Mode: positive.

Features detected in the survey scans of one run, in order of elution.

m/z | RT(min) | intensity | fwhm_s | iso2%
116.076 | 7.08 | 2.7e5 | 8 | -
508.147 | 7.08 | 2.5e5 | 21 | -
167.048 | 7.08 | 1.7e5 | 26 | -
507.150 | 7.08 | 7.6e4 | 20 | -
255.008 | 7.08 | 7.3e4 | 17 | -
219.019 | 7.08 | 5.1e4 | 17 | -
115.938 | 7.08 | 5.0e4 | 8 | -
241.079 | 7.08 | 4.7e4 | 8 | -
219.097 | 7.11 | 3.7e5 | 14 | -
270.148 | 7.11 | 3.0e5 | 32 | -
509.189 | 7.11 | 2.6e5 | 14 | -
495.174 | 7.11 | 2.5e5 | 32 | -
181.028 | 7.11 | 2.5e5 | 32 | -
146.165 | 7.11 | 1.7e5 | 26 | -
124.024 | 7.11 | 1.6e5 | 26 | -
158.092 | 7.11 | 1.3e5 | 15 | -
209.003 | 7.11 | 1.3e5 | 17 | -
461.358 | 7.11 | 1.2e5 | 75 | -
228.086 | 7.11 | 8.7e4 | 12 | -
333.172 | 7.11 | 8.3e4 | 17 | -
121.088 | 7.11 | 8.1e4 | 16 | -
170.081 | 7.11 | 7.2e4 | 11 | -
160.035 | 7.11 | 7.0e4 | 8 | -
179.035 | 7.11 | 6.4e4 | 18 | -
122.120 | 7.11 | 6.1e4 | 11 | -
198.087 | 7.11 | 5.9e4 | 15 | -
253.129 | 7.11 | 5.9e4 | 11 | -
457.303 | 7.11 | 5.8e4 | 54 | -
309.040 | 7.11 | 5.3e4 | 21 | -
124.089 | 7.11 | 4.4e4 | 16 | -
501.063 | 7.13 | 5.1e5 | 12 | -
206.077 | 7.13 | 4.2e5 | 24 | -
168.069 | 7.13 | 3.2e5 | 111 | -
226.122 | 7.13 | 3.1e5 | 18 | -
283.132 | 7.13 | 2.6e5 | 21 | -
173.201 | 7.13 | 2.1e5 | 71 | -
517.037 | 7.13 | 2.0e5 | 11 | -
157.097 | 7.13 | 1.9e5 | 21 | -
331.063 | 7.13 | 1.5e5 | 12 | -
500.066 | 7.13 | 1.4e5 | 9 | -
334.160 | 7.13 | 1.4e5 | 12 | -
166.051 | 7.13 | 1.3e5 | 16 | -
122.089 | 7.13 | 1.1e5 | 16 | -
199.001 | 7.13 | 1.0e5 | 30 | -
239.087 | 7.13 | 9.2e4 | 11 | -
71.068 | 7.13 | 9.2e4 | 30 | -
177.160 | 7.13 | 7.8e4 | 18 | -
140.002 | 7.13 | 7.7e4 | 41 | -
208.075 | 7.13 | 7.5e4 | 24 | -
483.053 | 7.13 | 7.1e4 | 9 | -
576.133 | 7.13 | 6.2e4 | 9 | -
130.123 | 7.13 | 6.2e4 | 17 | -
198.061 | 7.13 | 5.1e4 | 9 | -
163.111 | 7.13 | 4.9e4 | 19 | -
183.062 | 7.13 | 4.7e4 | 32 | -
263.171 | 7.13 | 4.7e4 | 6 | -
116.104 | 7.16 | 2.8e5 | 15 | -
555.194 | 7.16 | 1.5e5 | 10 | -
122.080 | 7.16 | 1.4e5 | 15 | -
222.055 | 7.16 | 1.3e5 | 20 | -
116.036 | 7.16 | 1.1e5 | 16 | -
116.058 | 7.16 | 8.2e4 | 11 | -
116.079 | 7.16 | 8.2e4 | 24 | -
162.009 | 7.16 | 7.8e4 | 42 | -
233.059 | 7.16 | 6.3e4 | 9 | -
122.120 | 7.16 | 6.3e4 | 12 | -
160.133 | 7.16 | 5.7e4 | 50 | -
291.070 | 7.16 | 5.2e4 | 10 | -
526.158 | 7.18 | 4.5e5 | 20 | -
573.205 | 7.18 | 4.2e5 | 9 | -
494.131 | 7.18 | 4.1e5 | 15 | -
424.144 | 7.18 | 3.2e5 | 12 | -
116.038 | 7.18 | 2.7e5 | 15 | -
497.142 | 7.18 | 1.3e5 | 12 | -
525.161 | 7.18 | 1.1e5 | 18 | -
532.171 | 7.18 | 1.0e5 | 17 | -
600.159 | 7.18 | 1.0e5 | 12 | -
514.159 | 7.18 | 8.8e4 | 10 | -
420.094 | 7.18 | 8.0e4 | 16 | -
609.194 | 7.18 | 7.5e4 | 12 | -
493.134 | 7.18 | 7.2e4 | 15 | -
159.186 | 7.18 | 6.3e4 | 44 | -
310.113 | 7.18 | 6.2e4 | 13 | -
481.114 | 7.18 | 5.6e4 | 15 | -
143.118 | 7.18 | 5.3e4 | 6 | -
450.140 | 7.18 | 5.0e4 | 7 | -
437.121 | 7.18 | 4.9e4 | 12 | -
261.071 | 7.21 | 5.0e5 | 45 | -
693.239 | 7.21 | 3.5e5 | 7 | -
560.165 | 7.21 | 3.2e5 | 9 | -
553.154 | 7.21 | 3.0e5 | 10 | -
465.152 | 7.21 | 2.7e5 | 9 | -
536.142 | 7.21 | 2.5e5 | 10 | -
304.150 | 7.21 | 2.3e5 | 7 | -
578.177 | 7.21 | 2.2e5 | 9 | -
571.165 | 7.21 | 2.1e5 | 9 | -
686.227 | 7.21 | 2.0e5 | 6 | -
495.055 | 7.21 | 1.9e5 | 13 | -
460.073 | 7.21 | 1.6e5 | 15 | -
376.134 | 7.21 | 1.6e5 | 15 | -
426.105 | 7.21 | 1.5e5 | 10 | -
691.219 | 7.21 | 1.4e5 | 9 | -
593.147 | 7.21 | 1.3e5 | 10 | -
373.171 | 7.21 | 1.3e5 | 7 | -
669.215 | 7.21 | 1.2e5 | 12 | -
372.070 | 7.21 | 9.8e4 | 9 | -
500.144 | 7.21 | 9.7e4 | 15 | -
542.155 | 7.21 | 9.5e4 | 13 | -
238.128 | 7.21 | 9.1e4 | 10 | -
495.115 | 7.21 | 8.5e4 | 12 | -
496.146 | 7.21 | 8.5e4 | 6 | -
509.150 | 7.21 | 8.2e4 | 17 | -
477.103 | 7.21 | 8.2e4 | 12 | -
430.159 | 7.21 | 8.1e4 | 12 | -
524.142 | 7.21 | 7.8e4 | 9 | -
610.118 | 7.21 | 7.2e4 | 7 | -
472.146 | 7.21 | 6.8e4 | 6 | -
242.113 | 7.21 | 6.1e4 | 9 | -
289.146 | 7.21 | 5.6e4 | 12 | -
517.098 | 7.21 | 4.4e4 | 10 | -
511.158 | 7.23 | 4.3e5 | 9 | -
395.097 | 7.23 | 4.0e5 | 63 | -
190.107 | 7.23 | 3.9e5 | 10 | -
478.084 | 7.23 | 3.7e5 | 12 | -
130.050 | 7.23 | 3.2e5 | 9 | -
187.108 | 7.23 | 3.0e5 | 10 | -
261.144 | 7.23 | 3.0e5 | 10 | -
117.068 | 7.23 | 2.6e5 | 23 | -
437.108 | 7.23 | 2.4e5 | 12 | -
201.039 | 7.23 | 2.4e5 | 16 | -
576.157 | 7.23 | 2.0e5 | 10 | -
290.111 | 7.23 | 1.8e5 | 13 | -
515.153 | 7.23 | 1.8e5 | 12 | -
350.088 | 7.23 | 1.7e5 | 7 | -
440.140 | 7.23 | 1.5e5 | 9 | -
571.181 | 7.23 | 1.5e5 | 6 | -
491.152 | 7.23 | 1.4e5 | 9 | -
510.162 | 7.23 | 1.2e5 | 10 | -
258.108 | 7.23 | 1.1e5 | 7 | -
116.077 | 7.23 | 1.0e5 | 28 | -
412.124 | 7.23 | 1.0e5 | 18 | -
460.088 | 7.23 | 1.0e5 | 12 | -
370.114 | 7.23 | 9.9e4 | 12 | -
477.045 | 7.23 | 9.8e4 | 16 | -
172.060 | 7.23 | 9.3e4 | 7 | -
655.200 | 7.23 | 9.2e4 | 7 | -
517.172 | 7.23 | 8.8e4 | 9 | -
310.176 | 7.23 | 8.2e4 | 12 | -
319.095 | 7.23 | 8.2e4 | 9 | -
245.076 | 7.23 | 7.8e4 | 15 | -
233.046 | 7.23 | 6.8e4 | 9 | -
570.182 | 7.23 | 6.8e4 | 6 | -
580.192 | 7.23 | 6.6e4 | 13 | -
484.146 | 7.23 | 6.4e4 | 9 | -
353.119 | 7.23 | 5.4e4 | 9 | -
510.126 | 7.23 | 5.1e4 | 6 | -
610.178 | 7.23 | 5.0e4 | 16 | -
326.108 | 7.23 | 5.0e4 | 12 | -
190.050 | 7.23 | 5.0e4 | 35 | -
498.163 | 7.23 | 5.0e4 | 6 | -
175.090 | 7.23 | 4.8e4 | 65 | -
116.074 | 7.26 | 4.4e5 | 23 | -
413.120 | 7.26 | 3.9e5 | 10 | -
392.118 | 7.26 | 3.6e5 | 9 | -
378.083 | 7.26 | 3.3e5 | 13 | -
418.076 | 7.26 | 3.2e5 | 21 | -
315.034 | 7.26 | 2.9e5 | 9 | -
558.147 | 7.26 | 2.6e5 | 10 | -
414.104 | 7.26 | 2.3e5 | 22 | -
540.137 | 7.26 | 2.3e5 | 10 | -
493.148 | 7.26 | 1.9e5 | 9 | -
160.024 | 7.26 | 1.8e5 | 12 | -
176.038 | 7.26 | 1.7e5 | 9 | -
282.083 | 7.26 | 1.7e5 | 9 | -
470.153 | 7.26 | 1.6e5 | 7 | -
306.082 | 7.26 | 1.6e5 | 9 | -
217.118 | 7.26 | 1.6e5 | 19 | -
189.039 | 7.26 | 1.5e5 | 18 | -
360.073 | 7.26 | 1.5e5 | 13 | -
127.050 | 7.26 | 1.4e5 | 9 | -
422.109 | 7.26 | 1.3e5 | 10 | -
171.029 | 7.26 | 1.3e5 | 12 | -
332.078 | 7.26 | 1.2e5 | 10 | -
395.110 | 7.26 | 1.2e5 | 10 | -
406.078 | 7.26 | 1.2e5 | 56 | -
307.077 | 7.26 | 1.1e5 | 9 | -
146.027 | 7.26 | 1.1e5 | 6 | -
342.103 | 7.26 | 9.3e4 | 6 | -
417.080 | 7.26 | 9.3e4 | 18 | -
478.099 | 7.26 | 9.1e4 | 10 | -
207.062 | 7.26 | 8.8e4 | 12 | -
598.140 | 7.26 | 8.3e4 | 6 | -
368.099 | 7.26 | 7.7e4 | 7 | -
400.125 | 7.26 | 7.3e4 | 10 | -
562.181 | 7.26 | 7.3e4 | 7 | -
421.145 | 7.26 | 6.5e4 | 9 | -
205.064 | 7.26 | 5.9e4 | 15 | -
556.168 | 7.26 | 5.7e4 | 9 | -
412.089 | 7.26 | 5.0e4 | 9 | -
375.071 | 7.26 | 5.0e4 | 9 | -
217.107 | 7.26 | 4.9e4 | 80 | -
230.113 | 7.26 | 4.4e4 | 22 | -
270.073 | 7.28 | 2.7e5 | 7 | -
155.011 | 7.28 | 2.1e5 | 10 | -
478.156 | 7.28 | 1.3e5 | 6 | -
158.027 | 7.28 | 1.0e5 | 7 | -
522.126 | 7.28 | 9.4e4 | 12 | -
464.140 | 7.28 | 8.6e4 | 6 | -
218.047 | 7.28 | 8.3e4 | 10 | -
385.016 | 7.28 | 8.0e4 | 7 | -
352.104 | 7.28 | 7.8e4 | 16 | -
354.202 | 7.28 | 6.6e4 | 29 | -
400.065 | 7.28 | 5.3e4 | 12 | -
562.118 | 7.28 | 5.2e4 | 10 | -
466.119 | 7.31 | 3.7e5 | 10 | -
369.042 | 7.31 | 2.9e5 | 10 | -
450.124 | 7.31 | 1.1e5 | 7 | -
272.076 | 7.31 | 7.3e4 | 38 | -
236.057 | 7.31 | 6.4e4 | 15 | -
229.082 | 7.31 | 6.3e4 | 12 | -
440.058 | 7.31 | 5.4e4 | 36 | -
200.017 | 7.31 | 4.3e4 | 6 | -
528.135 | 7.33 | 2.5e5 | 10 | -
176.092 | 7.33 | 2.3e5 | 16 | -
189.123 | 7.33 | 1.9e5 | 13 | -
425.092 | 7.33 | 1.5e5 | 42 | -
469.037 | 7.33 | 1.4e5 | 47 | -
544.132 | 7.33 | 1.3e5 | 24 | -
347.097 | 7.33 | 1.2e5 | 16 | -
176.055 | 7.33 | 7.6e4 | 21 | -
294.105 | 7.33 | 5.6e4 | 7 | -
169.061 | 7.33 | 4.9e4 | 12 | -
538.162 | 7.36 | 3.5e5 | 10 | -
138.049 | 7.36 | 2.0e5 | 19 | -
133.032 | 7.36 | 1.3e5 | 18 | -
638.175 | 7.36 | 1.3e5 | 13 | -
366.149 | 7.36 | 1.2e5 | 9 | -
130.159 | 7.36 | 1.2e5 | 29 | -
150.058 | 7.38 | 2.7e5 | 19 | -
606.147 | 7.38 | 2.4e5 | 13 | -
630.189 | 7.38 | 2.1e5 | 13 | -
446.058 | 7.38 | 2.0e5 | 32 | -
648.199 | 7.38 | 1.9e5 | 13 | -
577.168 | 7.38 | 1.3e5 | 10 | -
356.121 | 7.38 | 1.1e5 | 10 | -
184.060 | 7.38 | 8.7e4 | 12 | -
647.201 | 7.38 | 6.1e4 | 6 | -
569.186 | 7.38 | 5.3e4 | 6 | -
470.130 | 7.38 | 5.3e4 | 21 | -
670.182 | 7.38 | 5.1e4 | 7 | -
364.156 | 7.38 | 4.8e4 | 7 | -
123.044 | 7.41 | 4.8e5 | 12 | -
616.173 | 7.41 | 3.3e5 | 13 | -
147.044 | 7.41 | 3.1e5 | 15 | -
119.049 | 7.41 | 2.4e5 | 15 | -
144.096 | 7.41 | 2.2e5 | 13 | -
229.154 | 7.41 | 2.0e5 | 15 | -
587.196 | 7.41 | 1.4e5 | 13 | -
453.174 | 7.41 | 1.3e5 | 13 | -
142.096 | 7.41 | 1.2e5 | 13 | -
150.076 | 7.41 | 1.2e5 | 24 | -
620.162 | 7.41 | 1.2e5 | 15 | -
205.097 | 7.41 | 1.1e5 | 22 | -
429.044 | 7.41 | 1.1e5 | 41 | -
233.135 | 7.41 | 1.1e5 | 16 | -
598.163 | 7.41 | 9.9e4 | 12 | -
615.173 | 7.41 | 8.7e4 | 10 | -
570.168 | 7.41 | 5.7e4 | 6 | -
155.082 | 7.41 | 5.2e4 | 50 | -
183.078 | 7.41 | 5.2e4 | 12 | -
605.152 | 7.41 | 5.1e4 | 9 | -
163.133 | 7.41 | 4.9e4 | 62 | -
541.180 | 7.41 | 4.6e4 | 9 | -
537.166 | 7.41 | 4.5e4 | 96 | -
190.102 | 7.41 | 4.5e4 | 12 | -
125.090 | 7.41 | 4.5e4 | 51 | -
485.011 | 7.41 | 4.3e4 | 15 | -
275.087 | 7.43 | 4.8e5 | 24 | -
122.082 | 7.43 | 4.6e5 | 12 | -
156.075 | 7.43 | 3.7e5 | 13 | -
273.038 | 7.43 | 9.1e4 | 24 | -
588.136 | 7.43 | 7.7e4 | 15 | -
129.092 | 7.43 | 7.4e4 | 15 | -
450.170 | 7.43 | 6.9e4 | 12 | -
223.108 | 7.43 | 6.4e4 | 10 | -
91.054 | 7.43 | 5.0e4 | 7 | -
480.115 | 7.43 | 4.7e4 | 25 | -
173.082 | 7.46 | 2.5e5 | 16 | -
463.029 | 7.46 | 1.1e5 | 35 | -
116.104 | 7.46 | 1.1e5 | 9 | -
188.071 | 7.46 | 1.0e5 | 24 | -
324.092 | 7.46 | 7.2e4 | 32 | -
633.200 | 7.46 | 5.7e4 | 15 | -
230.066 | 7.46 | 5.7e4 | 16 | -
85.028 | 7.46 | 4.7e4 | 30 | -
118.065 | 7.46 | 4.4e4 | 13 | -
786.163 | 7.48 | 1.8e5 | 15 | -
192.116 | 7.48 | 8.5e4 | 10 | -
383.150 | 7.48 | 5.2e4 | 16 | -
184.085 | 7.48 | 5.1e4 | 10 | -
149.044 | 7.48 | 4.9e4 | 15 | -
307.040 | 7.48 | 4.9e4 | 9 | -
423.092 | 7.51 | 2.6e5 | 44 | -
263.095 | 7.51 | 1.0e5 | 19 | -
517.097 | 7.51 | 6.4e4 | 24 | -
499.067 | 7.51 | 6.0e4 | 26 | -
235.038 | 7.51 | 5.9e4 | 13 | -
142.086 | 7.51 | 4.7e4 | 30 | -
400.243 | 7.51 | 4.4e4 | 23 | -
115.039 | 7.53 | 3.6e5 | 21 | -
171.077 | 7.53 | 2.1e5 | 15 | -
263.061 | 7.53 | 8.8e4 | 20 | -
166.086 | 7.53 | 5.3e4 | 54 | -
148.097 | 7.56 | 1.8e5 | 14 | -
265.103 | 7.56 | 1.7e5 | 20 | -
451.136 | 7.56 | 1.7e5 | 18 | -
367.049 | 7.56 | 1.6e5 | 23 | -
227.055 | 7.56 | 1.4e5 | 24 | -
197.045 | 7.56 | 1.2e5 | 24 | -
116.037 | 7.56 | 1.0e5 | 9 | -
289.072 | 7.56 | 9.7e4 | 20 | -
153.066 | 7.56 | 8.2e4 | 20 | -
731.105 | 7.56 | 7.1e4 | 18 | -
159.077 | 7.56 | 6.6e4 | 39 | -
178.159 | 7.56 | 6.4e4 | 66 | -
326.084 | 7.56 | 6.3e4 | 26 | -
366.053 | 7.56 | 4.9e4 | 23 | -
445.075 | 7.56 | 4.4e4 | 33 | -
228.232 | 7.56 | 4.4e4 | 42 | -
318.118 | 7.56 | 4.4e4 | 17 | -
399.146 | 7.58 | 5.0e5 | 23 | -
308.133 | 7.58 | 2.7e5 | 29 | -
323.108 | 7.58 | 1.9e5 | 26 | -
138.076 | 7.58 | 1.5e5 | 73 | -
280.135 | 7.58 | 1.0e5 | 18 | -
160.097 | 7.58 | 9.8e4 | 27 | -
322.076 | 7.58 | 8.8e4 | 24 | -
130.086 | 7.58 | 5.4e4 | 26 | -
789.618 | 7.58 | 5.3e4 | 56 | -
95.060 | 7.58 | 4.5e4 | 51 | -
159.186 | 7.58 | 4.5e4 | 33 | -
389.118 | 7.61 | 3.5e5 | 23 | -
459.126 | 7.61 | 2.2e5 | 45 | -
366.139 | 7.61 | 2.0e5 | 24 | -
170.081 | 7.61 | 1.0e5 | 15 | -
204.098 | 7.61 | 1.0e5 | 15 | -
119.034 | 7.61 | 7.4e4 | 24 | -
231.061 | 7.61 | 5.5e4 | 33 | -
450.140 | 7.61 | 4.8e4 | 12 | -
162.119 | 7.61 | 4.7e4 | 6 | -
398.142 | 7.61 | 4.6e4 | 14 | -
304.150 | 7.61 | 4.3e4 | 9 | -
202.071 | 7.63 | 1.2e5 | 18 | -
492.097 | 7.63 | 6.3e4 | 15 | -
188.092 | 7.66 | 9.0e4 | 20 | -
389.031 | 7.66 | 5.4e4 | 20 | -
270.108 | 7.66 | 5.1e4 | 8 | -
333.092 | 7.66 | 5.1e4 | 17 | -
208.093 | 7.66 | 4.8e4 | 12 | -
217.082 | 7.68 | 4.2e5 | 20 | -
351.103 | 7.68 | 2.9e5 | 14 | -
177.062 | 7.68 | 1.9e5 | 11 | -
205.191 | 7.68 | 1.6e5 | 124 | -
377.088 | 7.68 | 1.1e5 | 35 | -
386.168 | 7.68 | 1.0e5 | 27 | -
463.086 | 7.68 | 9.8e4 | 53 | -
301.032 | 7.68 | 8.5e4 | 29 | -
423.105 | 7.68 | 5.9e4 | 47 | -
328.123 | 7.68 | 5.3e4 | 11 | -
156.066 | 7.68 | 4.5e4 | 35 | -
405.082 | 7.68 | 4.5e4 | 17 | -
327.103 | 7.71 | 5.1e5 | 24 | -
74.096 | 7.71 | 1.5e5 | 71 | -
235.129 | 7.71 | 1.0e5 | 17 | -
252.009 | 7.71 | 9.4e4 | 23 | -
380.155 | 7.71 | 8.3e4 | 21 | -
147.088 | 7.71 | 7.3e4 | 12 | -
344.058 | 7.71 | 5.3e4 | 30 | -
111.017 | 7.71 | 4.7e4 | 6 | -
460.129 | 7.71 | 4.5e4 | 24 | -
144.029 | 7.73 | 4.8e5 | 24 | -
364.116 | 7.73 | 4.5e5 | 14 | -
464.081 | 7.73 | 3.2e5 | 39 | -
191.038 | 7.73 | 1.5e5 | 26 | -
302.136 | 7.73 | 7.5e4 | 17 | -
227.076 | 7.73 | 5.8e4 | 18 | -
207.124 | 7.73 | 5.0e4 | 55 | -
353.118 | 7.73 | 4.4e4 | 15 | -
246.001 | 7.76 | 5.1e5 | 24 | 9
261.083 | 7.76 | 1.7e5 | 12 | -
130.061 | 7.76 | 5.8e4 | 53 | -
253.103 | 7.78 | 2.4e5 | 24 | -
331.137 | 7.78 | 2.0e5 | 18 | -
325.124 | 7.78 | 1.8e5 | 20 | -
364.156 | 7.78 | 1.4e5 | 15 | -
354.128 | 7.78 | 1.0e5 | 15 | -
224.059 | 7.78 | 9.9e4 | 26 | -
458.130 | 7.78 | 6.4e4 | 48 | -
311.108 | 7.81 | 1.7e5 | 24 | -
136.062 | 7.81 | 1.2e5 | 92 | -
